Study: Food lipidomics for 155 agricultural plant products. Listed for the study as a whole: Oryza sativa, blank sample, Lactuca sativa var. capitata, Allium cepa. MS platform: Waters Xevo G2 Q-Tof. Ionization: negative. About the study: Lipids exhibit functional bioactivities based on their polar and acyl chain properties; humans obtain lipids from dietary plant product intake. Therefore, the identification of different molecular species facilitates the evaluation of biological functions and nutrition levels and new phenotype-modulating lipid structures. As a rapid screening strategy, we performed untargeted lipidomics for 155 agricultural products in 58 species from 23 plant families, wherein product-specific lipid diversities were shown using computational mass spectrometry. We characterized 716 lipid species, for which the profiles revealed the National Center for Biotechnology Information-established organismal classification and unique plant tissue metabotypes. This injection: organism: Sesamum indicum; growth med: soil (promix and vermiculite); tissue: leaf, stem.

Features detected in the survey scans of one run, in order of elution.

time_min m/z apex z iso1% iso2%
5.12 829.586 5.6e2 - - -
5.12 1083.516 4.6e2 - - -
5.12 191.022 3.0e2 - - -
5.12 884.640 2.9e2 - - -
5.12 961.493 2.9e2 - - -
5.12 901.539 2.2e2 - - -
5.12 1084.505 2.2e2 - - -
5.12 199.807 2.2e2 - - -
5.12 797.570 1.8e2 - - -
5.12 107.024 1.7e2 - - -
5.12 648.554 1.4e2 - - -
5.13 861.626 6.9e2 - - -
5.13 142.885 4.1e2 - - -
5.13 910.591 3.6e2 - - -
5.13 987.500 3.4e2 - - -
5.13 1012.537 2.4e2 - - -
5.13 324.712 1.6e2 - - -
5.13 676.559 7.1e2 - - -
5.13 872.635 3.4e2 - - -
5.13 646.552 3.4e2 - - -
5.13 873.655 3.2e2 - - -
5.13 678.572 3.1e2 - - -
5.13 959.511 2.8e2 - - -
5.13 673.573 6.6e2 1 68 -
5.13 640.589 5.9e2 - - -
5.13 693.447 4.4e2 - - -
5.13 846.633 4.3e2 - - -
5.13 951.504 3.3e2 - - -
5.13 195.809 2.5e2 - - -
5.13 902.640 1.7e2 - - -
5.14 765.581 3.3e2 - - -
5.14 816.591 2.2e2 - - -
5.14 670.456 2.2e2 - - -
5.14 898.645 2.0e2 - - -
5.14 695.467 5.9e2 - - -
5.14 677.562 4.9e2 - - -
5.14 986.507 3.7e2 - - -
5.15 829.598 4.2e2 - - -
5.15 805.583 4.0e2 - - -
5.15 826.644 3.6e2 - - -
